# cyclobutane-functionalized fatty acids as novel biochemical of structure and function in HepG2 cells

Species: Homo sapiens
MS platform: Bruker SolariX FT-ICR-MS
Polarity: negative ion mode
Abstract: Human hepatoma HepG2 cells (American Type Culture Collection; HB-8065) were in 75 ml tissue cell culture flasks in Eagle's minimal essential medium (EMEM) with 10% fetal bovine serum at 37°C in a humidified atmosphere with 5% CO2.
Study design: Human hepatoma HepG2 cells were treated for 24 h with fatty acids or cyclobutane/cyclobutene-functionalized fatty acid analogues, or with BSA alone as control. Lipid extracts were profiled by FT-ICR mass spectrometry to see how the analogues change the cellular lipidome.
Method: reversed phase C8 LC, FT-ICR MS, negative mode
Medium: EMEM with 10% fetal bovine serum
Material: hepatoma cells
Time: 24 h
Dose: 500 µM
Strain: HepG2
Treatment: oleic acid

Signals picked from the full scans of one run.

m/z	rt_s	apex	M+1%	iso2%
815.545	1599	2.9e5	-	-
765.510	1599	1.5e5	-	-
1034.705	1600	2.8e5	87	-
990.681	1601	9.4e5	53	-
854.651	1602	5.1e5	-	-
637.577	1602	4.1e5	52	-
747.533	1602	2.0e5	-	-
780.537	1602	1.7e5	64	-
751.531	1603	2.2e5	-	-
714.493	1603	1.3e5	-	-
855.654	1605	3.3e5	-	-
678.591	1605	1.8e5	46	-
1182.731	1606	1.4e5	94	-
828.637	1608	2.2e5	62	-
1020.690	1609	5.6e5	79	27
866.570	1609	1.4e5	-	-
804.541	1611	2.4e5	-	-
796.559	1611	1.5e5	-	-
853.559	1611	1.4e5	-	-
776.508	1612	1.8e5	-	-
992.691	1613	1.8e5	-	-
1472.062	1614	1.7e5	-	-
919.699	1614	1.6e5	60	-
858.640	1615	1.5e5	-	-
256.195	1616	3.6e5	-	-
669.555	1616	1.4e5	59	-
794.552	1618	8.3e5	-	-
1471.061	1618	1.8e5	-	-
256.195	1619	4.7e5	-	-
836.522	1620	2.8e5	58	-
1004.695	1620	2.6e5	73	-
795.555	1621	4.4e5	-	-
1538.049	1621	4.2e5	94	-
768.510	1621	3.2e5	56	-
747.532	1621	1.7e5	-	-
692.606	1622	2.5e6	52	12
730.524	1622	6.5e5	45	-
1416.119	1622	1.7e5	122	-
384.287	1622	1.4e5	62	-
230.882	1622	1.4e5	57	-
768.538	1624	1.0e7	48	12
256.195	1624	5.7e5	46	-
831.531	1624	1.7e5	-	-
815.546	1624	1.4e5	-	-
666.592	1625	4.6e5	54	-
1196.746	1625	3.1e5	61	-
1526.050	1625	2.5e5	96	84
709.596	1625	1.9e5	-	-
671.069	1625	1.5e5	-	-
1034.704	1626	8.3e5	72	30
756.539	1626	4.3e5	52	-
819.575	1626	1.4e5	-	-
804.542	1628	3.0e5	-	-
842.652	1628	1.5e5	-	-
808.405	1629	7.5e5	43	-
700.515	1631	1.9e5	-	-
726.529	1633	2.5e5	-	-
1249.265	1633	1.3e5	-	-
803.545	1633	1.1e6	-	-
750.513	1633	6.3e5	-	-
820.566	1633	4.9e5	60	24
778.533	1633	4.1e5	-	-
858.658	1633	4.0e5	-	-
872.661	1634	4.6e5	49	-
1018.711	1636	3.5e5	72	-
750.569	1636	2.1e5	-	-
706.621	1637	1.5e5	60	-
776.527	1638	2.6e6	-	-
818.572	1639	2.1e5	-	-
776.546	1640	2.1e5	-	-
749.551	1640	1.8e5	-	-
802.541	1641	2.4e6	-	-
857.654	1641	6.3e5	-	-
680.607	1642	3.6e5	44	-
777.530	1646	1.2e6	-	-
828.556	1646	6.6e5	-	-
751.516	1646	3.5e5	-	-
856.667	1646	2.1e5	-	-
258.859	1646	1.3e5	54	-
749.566	1648	4.0e5	-	-
804.542	1648	2.6e5	-	-
854.571	1648	1.6e5	-	-
765.510	1651	1.7e5	-	-
829.559	1652	3.7e5	-	-
745.525	1656	1.8e5	-	-
802.522	1657	1.6e5	-	-
239.522	1658	5.8e5	-	-
770.571	1659	2.7e5	-	-
695.625	1659	2.6e5	40	-
836.435	1661	9.0e5	36	12
719.511	1661	4.5e5	-	-
1502.047	1661	2.5e5	77	-
256.867	1661	1.9e5	52	-
770.553	1662	3.6e6	44	14
694.622	1662	6.7e5	-	-
719.499	1662	2.0e5	-	-
1491.050	1663	6.1e5	-	-
945.750	1663	2.8e5	49	-
1516.063	1664	2.4e5	114	87
744.522	1665	8.4e5	-	-
1476.037	1665	3.4e5	107	-
1450.023	1665	2.7e5	-	-
744.575	1665	1.9e5	-	-
248.194	1666	5.6e5	-	-
744.503	1666	2.0e5	-	-
770.525	1666	1.5e5	-	-
752.543	1667	1.9e5	-	-
1464.040	1668	1.2e6	92	45
1492.053	1668	2.9e5	52	-
359.278	1668	2.5e5	-	-
718.485	1668	2.2e5	52	-
781.517	1668	1.8e5	-	-
1504.056	1668	1.8e5	-	-
744.539	1668	1.1e7	48	12
248.195	1668	5.9e5	46	-
1490.047	1668	5.8e5	-	-
1451.027	1668	2.5e5	-	-
719.552	1668	2.3e5	59	-
812.523	1668	2.2e5	-	-
827.084	1668	1.4e5	-	-
372.286	1668	1.4e5	49	-
718.524	1669	1.7e7	43	10
239.522	1669	1.0e6	40	-
1438.021	1670	9.0e5	81	43
248.195	1670	5.8e5	47	-
745.525	1670	4.0e5	-	-
744.565	1670	3.3e5	-	-
786.509	1672	3.1e5	-	-
721.534	1673	3.5e5	-	-
745.569	1673	1.5e5	-	-
740.508	1676	1.4e5	-	-
796.568	1678	2.5e5	72	-
947.766	1683	1.7e5	-	-
789.530	1685	1.4e5	-	-
864.464	1688	5.7e5	57	-
778.558	1688	2.3e5	57	-
992.726	1695	1.4e5	81	-
950.727	1695	1.4e5	-	-
975.737	1697	8.1e5	76	-
949.723	1698	2.2e5	-	-
847.682	1700	2.0e5	-	-
873.696	1701	2.0e5	-	-
925.725	1702	1.4e5	-	-
889.718	1708	1.1e6	-	-
887.735	1709	4.0e5	-	-
887.749	1709	1.7e5	-	-
295.925	1710	2.7e5	-	-
887.711	1711	5.2e6	61	-
951.739	1712	3.6e5	74	-
890.721	1712	2.4e5	-	-
888.739	1712	2.3e5	-	-
296.259	1712	1.8e5	-	-
977.753	1718	2.1e5	94	-
750.513	1718	1.5e5	-	-
1005.783	1720	1.9e5	65	-
927.741	1723	7.7e5	60	-
901.726	1724	1.5e6	63	20
875.712	1724	1.0e6	67	24
849.698	1724	1.5e5	-	-
979.768	1727	1.9e5	83	-
953.754	1730	5.4e5	76	-
747.550	1730	2.1e5	-	-
742.523	1730	2.0e5	-	-
803.545	1730	1.9e5	-	-
915.741	1732	1.7e5	-	-
920.524	1736	1.5e5	-	-
929.756	1742	4.8e6	64	22
309.942	1742	2.8e5	-	-
310.276	1745	1.7e5	40	-
929.797	1745	1.6e5	-	-
929.715	1746	1.5e5	-	-
877.728	1746	1.4e5	-	-
903.742	1748	1.4e6	59	21
955.770	1751	1.9e5	63	-
948.554	1757	1.4e5	-	-
983.799	1758	1.4e5	-	-
957.786	1759	2.2e6	66	22
931.772	1761	1.2e6	69	22
887.711	1771	2.9e5	-	-
829.559	1772	1.4e5	-	-
985.815	1774	4.6e5	80	31
959.801	1776	3.3e5	66	-
718.524	1776	1.5e5	-	-
976.583	1777	1.5e5	-	-
888.715	1778	2.5e5	-	-
1013.845	1791	1.5e5	100	-
743.526	1793	1.4e5	-	-
987.828	1795	1.4e5	-	-
804.559	1795	1.5e5	-	-
946.745	1812	1.9e5	-	-
798.583	1812	1.7e5	-	-
766.523	1819	1.5e5	-	-
778.533	1822	1.4e5	-	-
772.569	1825	1.8e5	-	-
747.550	1839	2.2e5	-	-
718.524	1846	1.6e5	-	-
750.568	1847	1.7e5	-	-
751.516	1856	1.6e5	-	-
743.526	1870	1.4e5	-	-
777.530	1871	3.6e5	-	-
804.559	1871	2.1e5	-	-
803.545	1872	3.8e5	-	-
830.573	1876	1.8e5	-	-
832.588	1882	1.4e5	-	-
776.527	1906	7.2e5	-	-
750.569	1906	1.9e5	-	-
742.523	1923	2.7e5	-	-
671.069	1935	1.4e5	-	-
743.527	1954	1.5e5	-	-
830.573	1970	1.9e5	-	-
802.541	1972	6.2e5	-	-
671.069	1972	1.4e5	-	-
750.513	2000	2.3e5	-	-
751.516	2007	1.6e5	-	-
855.573	2018	1.4e5	-	-
832.588	2108	2.1e5	-	-
858.657	2120	1.8e5	-	-
743.526	2131	1.5e5	-	-
751.516	2131	1.4e5	-	-
750.569	2163	1.8e5	-	-
671.068	2165	1.4e5	-	-
858.657	2182	1.6e5	-	-
833.591	2188	1.4e5	-	-
827.085	2189	1.5e5	-	-
671.069	2189	1.4e5	-	-
830.573	2196	1.9e5	-	-
807.576	2207	1.4e5	-	-
858.601	2211	2.0e5	-	-
829.559	2242	2.5e5	-	-
855.574	2264	1.5e5	-	-
749.565	2267	3.3e5	-	-
671.068	2317	1.3e5	-	-
855.573	2339	1.5e5	-	-
857.654	2347	2.7e5	-	-
831.575	2370	1.5e5	-	-
827.085	2374	1.5e5	-	-
828.556	2393	4.6e5	-	-
1450.921	2397	2.4e5	-	-
1449.917	2412	2.0e5	-	-
858.656	2412	1.7e5	-	-
855.573	2415	1.4e5	-	-
1423.903	2423	3.4e5	-	-
1425.908	2428	2.4e5	-	-
858.602	2431	2.5e5	-	-
1424.906	2432	3.0e5	-	-
1397.890	2443	3.4e5	-	-
827.084	2446	1.7e5	-	-
1425.910	2447	1.8e5	-	-
831.575	2449	1.4e5	-	-
1398.894	2455	2.9e5	-	-
1371.878	2463	2.2e5	-	-
1425.907	2464	1.7e5	-	-
1399.897	2466	1.6e5	-	-
858.657	2471	1.5e5	-	-
1372.882	2472	1.9e5	-	-
855.573	2478	1.6e5	-	-
743.526	2482	1.4e5	-	-
1399.897	2489	1.6e5	-	-
750.569	2494	1.7e5	-	-
766.523	2507	1.5e5	-	-
764.506	2510	1.3e5	-	-
750.513	2510	1.3e5	-	-
743.527	2523	1.4e5	-	-
1372.882	2524	1.5e5	-	-
858.657	2524	1.6e5	-	-
750.569	2535	1.6e5	-	-
750.512	2565	1.7e5	-	-
855.573	2571	1.5e5	-	-
827.084	2579	1.5e5	-	-
858.657	2603	1.5e5	-	-
831.575	2607	1.7e5	-	-
1453.940	2610	1.6e5	-	-
1452.937	2619	2.7e5	-	-
1451.933	2624	3.4e5	-	-
766.523	2634	1.6e5	-	-
764.507	2639	1.9e5	-	-
855.574	2649	1.4e5	-	-
1426.922	2650	4.4e5	-	-
1453.941	2650	1.3e5	-	-
1425.918	2653	5.6e5	-	-
827.083	2661	1.4e5	-	-
671.069	2666	1.4e5	-	-
1401.914	2667	2.1e5	-	-
1400.910	2679	3.4e5	-	-
1427.924	2683	2.4e5	-	-
1399.906	2694	3.7e5	-	-
859.604	2705	1.6e5	-	-
805.562	2713	1.6e5	-	-
858.657	2714	1.4e5	-	-
1401.915	2716	1.6e5	-	-
805.561	2725	1.5e5	-	-
1427.929	2760	1.3e5	-	-
1454.952	2762	1.5e5	-	-
766.523	2764	1.9e5	49	-
743.527	2764	1.8e5	-	-
1454.953	2787	1.4e5	-	-
1427.932	2801	1.8e5	-	-
671.069	2835	1.4e5	-	-
1455.955	2844	1.4e5	-	-
766.522	2856	1.5e5	-	-
777.530	2861	1.5e5	-	-
1455.956	2901	1.6e5	-	-
1453.949	2903	3.4e5	-	-
803.545	2916	1.5e5	-	-
766.522	2924	1.5e5	-	-
1454.953	2926	2.9e5	53	-
874.556	2942	1.4e5	-	-
671.069	2950	1.5e5	-	-
1455.957	2954	1.8e5	-	-
858.657	2972	1.4e5	-	-
1428.937	2974	3.5e5	-	-
1427.934	2977	4.6e5	-	-
827.084	3007	1.4e5	-	-
1429.938	3016	1.4e5	-	-
1429.939	3059	1.5e5	-	-
743.527	3059	2.1e5	-	-
1401.923	3065	1.6e5	-	-
900.572	3067	1.8e5	-	-
859.670	3067	1.4e5	-	-
742.523	3068	4.1e5	-	-
874.557	3069	3.4e5	-	-
857.654	3070	4.1e5	-	-
858.602	3070	3.5e5	-	-
1455.963	3070	2.2e5	-	-
750.569	3070	2.0e5	-	-
776.527	3072	4.7e5	-	-
832.589	3073	1.0e6	-	-
828.556	3073	5.2e5	66	-
898.556	3074	2.8e5	-	-
855.573	3074	2.7e5	-	-
834.593	3074	2.0e5	-	-
1456.967	3074	1.6e5	-	-
802.541	3075	5.1e5	49	-
806.573	3076	2.0e6	-	-
750.513	3076	2.0e5	-	-
816.557	3077	2.6e5	-	-
858.657	3077	2.1e5	55	-
749.565	3078	3.7e5	-	-
854.570	3078	3.4e5	-	-
875.560	3078	1.9e5	-	-
899.559	3078	1.8e5	-	-
777.531	3079	2.2e5	-	-
859.605	3079	2.2e5	-	-
831.639	3079	1.8e5	48	-
718.524	3080	1.5e5	-	-
833.591	3081	6.8e5	-	-
873.544	3082	1.5e5	-	-
804.538	3083	1.7e5	-	-
807.576	3084	1.0e6	31	-
790.542	3084	2.7e5	49	-
830.539	3085	1.4e5	-	-
805.561	3085	9.0e5	-	-
966.539	3085	1.7e5	53	-
830.571	3086	3.2e6	-	-
747.550	3086	1.5e5	-	-
872.541	3087	2.4e5	-	-
806.554	3088	2.5e5	-	-
831.575	3089	1.6e6	-	-
830.593	3089	2.3e5	-	-
276.876	3089	1.9e5	51	-
830.550	3090	2.8e5	-	-
803.610	3093	1.4e5	-	-
804.557	3095	1.9e6	-	-
831.554	3096	1.5e5	-	-
981.101	3103	1.7e5	-	-
194.927	3119	1.6e5	-	-
671.069	3131	1.8e5	-	-
827.084	3165	1.7e5	-	-
671.069	3236	1.4e5	-	-
671.069	3310	1.5e5	-	-
671.069	3483	1.8e5	-	-
981.102	3551	1.6e5	-	-
